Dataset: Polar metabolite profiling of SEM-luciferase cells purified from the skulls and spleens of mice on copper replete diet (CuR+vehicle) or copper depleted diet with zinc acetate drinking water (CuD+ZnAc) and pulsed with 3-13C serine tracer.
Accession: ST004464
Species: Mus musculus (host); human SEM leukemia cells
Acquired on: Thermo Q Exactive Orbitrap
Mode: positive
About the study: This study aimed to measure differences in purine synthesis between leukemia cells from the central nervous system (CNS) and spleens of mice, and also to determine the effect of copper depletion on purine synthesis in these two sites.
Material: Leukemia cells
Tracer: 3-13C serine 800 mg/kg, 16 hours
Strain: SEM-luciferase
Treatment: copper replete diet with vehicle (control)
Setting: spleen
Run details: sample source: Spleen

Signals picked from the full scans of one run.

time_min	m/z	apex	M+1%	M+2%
13.90	857.240	9.1e4	-	-
13.92	714.443	2.3e5	-	-
13.92	489.332	7.8e4	-	-
13.93	160.075	7.0e5	14	-
13.93	94.045	1.8e5	-	-
13.93	117.113	1.2e5	-	-
13.93	118.081	9.7e4	-	-
13.93	90.094	9.6e4	-	-
13.95	779.396	3.1e5	-	-
13.95	659.867	7.2e4	-	-
13.97	714.693	5.7e5	-	-
13.97	714.610	5.2e5	-	-
13.97	366.048	4.3e5	19	-
13.97	714.860	3.3e5	-	-
13.97	714.943	2.7e5	-	-
13.97	349.024	1.2e5	-	-
13.99	371.003	1.4e5	-	-
13.99	857.340	1.0e5	-	-
13.99	149.116	8.1e4	-	-
14.01	779.761	1.5e5	-	-
14.01	714.360	1.3e5	-	-
14.01	366.281	7.1e4	-	-
14.03	779.305	1.4e5	-	-
14.05	715.028	2.2e5	-	-
14.19	715.111	1.0e5	-	-
14.23	119.085	1.9e5	-	-
14.23	175.110	1.2e5	-	-
14.25	157.169	2.3e5	-	-
14.27	185.117	9.2e4	-	-
14.27	280.181	7.2e4	-	-
14.31	119.085	2.1e5	-	-
14.31	175.124	1.3e5	-	-
14.31	714.359	8.5e4	-	-
14.33	158.092	2.7e5	-	-
14.33	130.097	1.4e5	-	-
14.33	428.011	1.4e5	-	-
14.35	176.116	4.1e5	-	-
14.35	185.118	1.4e5	-	-
14.35	167.103	1.3e5	-	-
14.35	185.120	9.7e4	-	-
